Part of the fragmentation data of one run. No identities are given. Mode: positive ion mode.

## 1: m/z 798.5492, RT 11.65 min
#Product m/z	Rel. Int.
137.109	63
140.960	74
145.994	71
226.951	78
284.916	58
294.957	88
305.009	57
430.922	82
701.525	63
755.498	99
755.620	79
795.555	87
795.732	82
796.708	100

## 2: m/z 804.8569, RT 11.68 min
#Product m/z	Rel. Int.
153.167	36
155.107	32
158.962	65
158.991	31
226.958	50
381.138	35
430.909	35
463.894	32
498.930	39
702.889	52
801.552	50
801.618	100
801.685	42
802.562	38

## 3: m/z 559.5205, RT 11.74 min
#Product m/z	Rel. Int.
121.059	16
158.965	28
226.951	38
283.253	15
311.294	18
414.483	15
419.242	20
491.236	15
496.566	17
504.339	17
557.216	15
557.481	20
557.528	31
559.517	100

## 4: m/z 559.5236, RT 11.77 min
#Product m/z	Rel. Int.
158.966	100
218.939	51
226.950	62
251.126	31
254.907	32
274.227	32
280.931	37
283.263	31
309.212	44
375.012	36
440.272	33
527.325	32
556.914	33
557.491	39

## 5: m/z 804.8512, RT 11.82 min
#Product m/z	Rel. Int.
135.125	13
158.961	14
163.147	18
184.071	15
199.146	13
226.949	100
228.140	13
228.973	13
362.924	16
373.743	13
430.915	16
461.041	18
498.904	22
802.688	18

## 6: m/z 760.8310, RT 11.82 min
#Product m/z	Rel. Int.
123.118	35
226.950	100
235.136	29
270.980	32
307.302	34
362.935	29
363.289	37
364.925	29
365.303	59
663.033	32
691.523	65
692.526	62
693.538	30
758.013	37

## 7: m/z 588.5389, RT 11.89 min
#Product m/z	Rel. Int.
158.971	19
179.027	17
212.171	19
226.954	49
312.291	28
386.188	19
525.451	24
529.384	15
531.492	19
544.691	22
556.883	15
585.613	18
586.406	19
588.533	100

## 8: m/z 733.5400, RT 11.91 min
#Product m/z	Rel. Int.
164.013	35
226.954	100
270.990	38
294.316	36
313.202	36
362.935	45
430.927	60
578.491	48
662.604	35
665.456	42
671.645	35
677.475	45
695.471	35
723.848	38

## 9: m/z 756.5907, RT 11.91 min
#Product m/z	Rel. Int.
153.165	44
158.964	38
184.213	38
188.113	36
226.950	100
363.176	37
365.300	80
366.310	61
421.167	44
453.331	34
473.358	34
642.827	37
750.862	37
753.748	45

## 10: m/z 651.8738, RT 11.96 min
#Product m/z	Rel. Int.
120.076	16
158.965	41
158.993	18
159.973	16
226.952	100
240.913	18
242.924	20
243.943	22
254.158	15
366.899	15
424.864	16
472.211	15
649.509	16
649.551	15

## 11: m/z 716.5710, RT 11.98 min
#Product m/z	Rel. Int.
73.069	42
90.978	42
158.963	60
177.158	42
226.946	94
242.924	72
303.174	45
325.272	100
347.221	58
379.911	59
528.313	42
643.598	42
713.650	47
716.564	69

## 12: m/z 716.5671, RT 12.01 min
#Product m/z	Rel. Int.
139.119	34
171.147	29
174.933	25
225.116	26
226.951	100
242.922	37
308.300	24
310.924	29
347.215	37
376.918	32
392.289	30
420.888	23
654.573	25
714.577	23

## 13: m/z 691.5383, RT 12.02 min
#Product m/z	Rel. Int.
173.018	16
216.926	29
226.950	100
227.000	18
352.293	16
354.897	16
362.927	14
422.886	17
465.154	16
556.864	16
605.468	14
626.567	15
688.469	19
691.530	31

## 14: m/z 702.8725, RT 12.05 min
#Product m/z	Rel. Int.
158.962	12
226.951	100
227.955	12
242.933	5
254.228	5
294.942	7
362.923	44
363.924	7
427.397	5
430.912	20
633.522	6
659.283	4
673.288	5
699.568	4

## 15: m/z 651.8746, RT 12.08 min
#Product m/z	Rel. Int.
151.111	37
158.960	37
174.947	41
175.956	41
226.948	100
226.976	41
243.942	64
257.225	39
259.117	34
269.242	37
379.911	64
419.263	41
420.881	36
571.862	36

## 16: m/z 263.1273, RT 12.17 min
#Product m/z	Rel. Int.
107.092	40
157.103	41
170.106	33
180.985	100
183.836	24
197.880	23
219.853	36
239.852	67
261.099	27

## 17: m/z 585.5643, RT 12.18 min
#Product m/z	Rel. Int.
158.962	100
174.944	27
215.148	33
226.948	87
227.948	31
242.962	31
294.142	31
311.295	32
318.313	34
433.265	36
518.486	31
518.548	36
524.494	27
565.558	29

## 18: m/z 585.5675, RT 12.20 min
#Product m/z	Rel. Int.
67.082	25
226.951	100
237.166	22
283.258	25
283.287	22
299.277	22
311.299	25
334.187	23
360.762	31
518.488	37
530.396	25
583.392	27
583.549	25
583.598	24

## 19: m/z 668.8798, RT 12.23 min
#Product m/z	Rel. Int.
153.044	29
158.966	62
226.949	100
227.957	27
259.918	31
329.040	30
362.928	31
372.168	30
430.922	37
467.310	28
474.881	38
665.640	36
666.641	45
666.660	42

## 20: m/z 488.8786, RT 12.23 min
#Product m/z	Rel. Int.
101.962	27
134.998	23
216.922	39
217.040	23
226.950	100
283.973	25
298.919	40
302.918	28
351.181	24
389.219	25
406.335	24
434.921	29
451.296	25
486.161	30

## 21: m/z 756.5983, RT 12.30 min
#Product m/z	Rel. Int.
97.072	41
156.046	48
179.987	44
181.991	43
184.068	47
226.953	100
228.968	49
352.903	38
367.319	98
391.319	36
430.897	41
669.504	48
687.556	40
729.529	42

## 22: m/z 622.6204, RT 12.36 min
#Product m/z	Rel. Int.
158.966	48
170.018	27
175.149	27
216.923	52
226.949	100
250.252	30
252.268	48
264.264	48
310.266	32
311.292	39
312.296	28
338.339	60
339.337	39
340.358	35

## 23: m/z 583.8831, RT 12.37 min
#Product m/z	Rel. Int.
106.950	36
158.964	61
175.035	39
223.071	30
226.950	100
242.932	56
311.933	35
328.326	38
341.267	38
389.223	34
550.817	35
551.330	39
572.099	33
577.903	32

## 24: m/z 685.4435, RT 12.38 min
#Product m/z	Rel. Int.
97.857	42
120.992	52
182.192	47
218.919	42
226.951	100
259.251	42
325.273	47
326.282	42
384.381	42
542.488	58
600.521	42
683.401	41
683.504	42
683.564	68

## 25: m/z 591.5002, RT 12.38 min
#Product m/z	Rel. Int.
107.913	18
135.116	23
156.946	18
158.963	23
226.948	39
262.248	16
266.156	22
277.750	20
282.287	18
425.152	19
430.921	18
465.262	22
555.359	18
591.506	100

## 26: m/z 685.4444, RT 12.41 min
#Product m/z	Rel. Int.
169.194	13
196.079	21
233.136	17
326.315	15
334.984	15
362.933	14
366.100	13
425.250	14
461.289	13
597.522	13
641.440	13
673.011	15
683.565	42
685.436	100

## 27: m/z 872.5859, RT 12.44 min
#Product m/z	Rel. Int.
129.987	81
303.112	69
307.153	100
329.239	78
430.931	98
498.914	90
557.061	79
580.445	83
605.068	72
737.801	69
769.556	69
856.890	74
869.732	76
870.608	78

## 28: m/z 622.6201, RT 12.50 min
#Product m/z	Rel. Int.
175.015	29
194.057	32
216.920	46
226.953	73
311.292	39
311.317	31
324.181	28
338.338	36
362.933	29
551.517	34
580.445	29
598.228	29
620.929	32
622.614	100

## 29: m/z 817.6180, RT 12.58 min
#Product m/z	Rel. Int.
123.046	66
161.113	60
184.073	76
216.935	76
226.950	81
242.925	61
258.193	54
268.785	71
362.920	100
405.943	53
502.872	54
747.594	53
748.505	52
803.385	55

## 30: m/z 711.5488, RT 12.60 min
#Product m/z	Rel. Int.
158.965	38
164.003	62
242.922	38
243.926	34
417.383	35
447.904	69
556.502	100
621.232	34
624.826	35
663.479	35
667.476	46
671.460	35
696.384	37
709.511	55

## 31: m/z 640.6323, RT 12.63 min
#Product m/z	Rel. Int.
121.101	53
158.962	41
226.944	69
311.287	94
312.298	51
355.267	41
356.355	48
362.925	53
368.838	41
400.889	48
430.909	39
583.281	53
618.177	38
640.624	100

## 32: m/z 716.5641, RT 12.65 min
#Product m/z	Rel. Int.
107.083	46
121.105	55
177.166	44
226.950	100
242.935	41
294.312	45
311.915	42
325.275	78
325.707	48
326.273	66
340.297	44
362.926	64
411.354	41
713.527	47

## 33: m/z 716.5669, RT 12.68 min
#Product m/z	Rel. Int.
158.970	36
181.095	43
184.065	40
226.951	86
242.926	51
243.946	100
325.267	90
339.299	58
340.293	52
350.198	41
362.924	70
383.219	43
575.541	40
713.656	37

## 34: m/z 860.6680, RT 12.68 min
#Product m/z	Rel. Int.
158.964	28
158.981	17
226.950	100
290.194	11
295.166	13
349.305	11
362.925	22
424.282	11
437.178	12
592.946	11
790.587	12
799.684	12
857.604	12
860.675	18

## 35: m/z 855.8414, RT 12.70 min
#Product m/z	Rel. Int.
158.961	92
226.947	100
227.957	36
242.921	40
248.051	37
362.926	37
378.897	45
430.911	37
446.894	58
582.897	40
651.530	37
657.142	39
788.431	38
853.813	46

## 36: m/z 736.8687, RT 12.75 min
#Product m/z	Rel. Int.
81.033	48
158.964	35
226.954	100
352.222	35
362.967	33
363.921	35
430.914	52
466.215	33
527.953	35
566.900	44
702.883	52
704.226	32
733.510	82
734.428	32

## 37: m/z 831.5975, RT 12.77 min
#Product m/z	Rel. Int.
125.135	44
226.946	100
262.190	51
263.144	49
362.919	48
420.894	43
429.300	47
494.149	45
498.906	59
556.926	56
570.854	47
629.538	45
828.559	56
828.711	56

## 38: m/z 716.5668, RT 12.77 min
#Product m/z	Rel. Int.
97.103	50
165.164	52
181.122	58
215.204	50
226.953	86
248.242	45
339.288	100
340.283	44
362.928	76
379.919	57
386.360	51
437.145	44
566.883	44
592.501	49

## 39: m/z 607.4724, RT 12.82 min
#Product m/z	Rel. Int.
158.962	40
167.986	46
263.158	34
265.969	50
270.984	100
309.165	36
336.922	46
362.930	36
364.922	37
401.173	39
403.187	40
441.306	41
604.558	50
605.378	38

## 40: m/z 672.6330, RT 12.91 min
#Product m/z	Rel. Int.
135.007	41
151.069	48
158.965	84
226.951	100
268.964	74
294.938	50
331.147	37
362.927	93
366.917	39
443.383	40
453.204	38
557.484	43
670.444	40
670.655	39

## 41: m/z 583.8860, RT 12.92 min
#Product m/z	Rel. Int.
135.003	38
158.965	87
175.033	35
179.066	37
199.989	40
226.953	100
239.095	34
243.935	31
311.301	34
311.918	25
335.129	34
448.254	40
511.312	32
582.374	42

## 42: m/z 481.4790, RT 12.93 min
#Product m/z	Rel. Int.
140.149	19
166.085	22
173.138	24
212.204	21
225.017	18
240.229	100
242.244	56
259.023	21
342.263	32
363.228	17
412.246	17
420.260	24
439.847	17
451.460	19

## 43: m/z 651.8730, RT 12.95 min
#Product m/z	Rel. Int.
90.978	23
158.962	24
174.944	50
226.952	100
243.942	23
264.287	28
265.981	28
294.935	23
311.284	23
311.936	25
401.188	22
459.283	26
619.047	34
620.909	24

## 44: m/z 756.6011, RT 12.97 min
#Product m/z	Rel. Int.
185.072	67
226.955	100
281.001	62
297.264	62
305.242	58
352.896	95
365.305	91
366.304	59
429.093	86
636.352	65
693.508	65
753.755	90
754.648	73
754.753	67

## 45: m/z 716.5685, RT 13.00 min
#Product m/z	Rel. Int.
107.073	21
158.962	29
164.011	21
207.217	24
226.953	64
233.227	32
244.933	22
266.938	23
325.274	100
326.279	32
339.287	76
362.920	29
392.279	22
663.647	25

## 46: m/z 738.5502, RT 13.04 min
#Product m/z	Rel. Int.
135.116	34
145.999	33
164.007	61
226.951	100
227.953	48
247.143	30
265.966	28
294.940	45
362.924	74
430.912	88
566.904	58
591.295	30
597.487	28
695.498	86

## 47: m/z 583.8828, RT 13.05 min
#Product m/z	Rel. Int.
158.963	20
226.950	38
239.264	28
242.930	100
243.941	69
256.058	23
265.971	35
309.132	29
311.289	22
318.979	20
326.055	23
360.202	32
580.396	32
583.889	20

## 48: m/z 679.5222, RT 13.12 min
#Product m/z	Rel. Int.
93.069	32
132.990	32
144.021	34
158.963	55
162.031	45
226.952	100
270.980	41
521.513	60
524.471	40
540.462	36
542.491	59
543.500	69
558.492	35
560.509	31

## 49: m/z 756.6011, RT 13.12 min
#Product m/z	Rel. Int.
157.156	27
158.962	55
167.975	25
187.146	26
226.952	100
273.258	35
289.263	25
307.288	31
362.920	35
365.302	96
366.301	33
367.319	44
392.295	50
617.585	40

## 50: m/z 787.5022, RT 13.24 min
#Product m/z	Rel. Int.
125.095	23
158.965	57
164.008	22
184.072	52
226.948	23
269.078	22
294.934	23
402.851	24
484.841	26
538.867	22
664.791	23
719.507	100
720.514	53
721.521	23

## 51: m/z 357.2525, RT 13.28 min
#Product m/z	Rel. Int.
136.932	100
154.939	79
193.988	53
196.004	37
214.914	50
220.933	74
250.258	34
264.272	75
269.953	34
288.925	36
306.835	33
330.116	33
330.941	34
337.354	36

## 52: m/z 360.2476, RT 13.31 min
#Product m/z	Rel. Int.
154.946	47
167.200	42
177.998	100
193.982	42
196.004	70
214.013	58
232.924	64
241.192	56
258.223	42
264.266	53
304.870	45
329.896	56
335.947	44
351.244	44

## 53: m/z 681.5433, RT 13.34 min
#Product m/z	Rel. Int.
93.071	18
121.103	17
140.050	20
163.148	29
456.237	17
509.862	16
523.515	24
524.484	46
525.479	20
542.490	100
543.498	59
543.556	20
544.509	28
560.842	17

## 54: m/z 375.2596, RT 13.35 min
#Product m/z	Rel. Int.
172.956	55
186.920	64
189.986	57
192.089	53
196.002	100
255.127	57
264.267	93
300.927	63
309.356	60
316.909	68
325.880	62
327.239	70
346.197	54
368.853	67

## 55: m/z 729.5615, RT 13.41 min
#Product m/z	Rel. Int.
120.913	34
156.043	21
279.264	25
309.254	24
368.326	18
480.838	20
565.027	20
574.519	100
575.528	25
576.519	20
626.531	20
675.738	18
676.462	25
714.779	27

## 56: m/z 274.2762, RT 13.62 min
#Product m/z	Rel. Int.
168.930	18
178.923	17
186.931	18
189.020	22
192.942	24
193.907	17
198.930	79
216.947	34
221.946	18
230.928	16
234.951	100
237.932	22
247.944	22
252.964	19

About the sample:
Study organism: Bryozoan and Tunicates
MS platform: maXis
Preparation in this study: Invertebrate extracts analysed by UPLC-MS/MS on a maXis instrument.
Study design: Extracts of bryozoan and tunicate invertebrates from a reef were profiled by UPLC-MS/MS for molecular networking.
Method: UPLC-MS/MS, maXis
Material: invertebrate extract (bryozoan or tunicate)
Title: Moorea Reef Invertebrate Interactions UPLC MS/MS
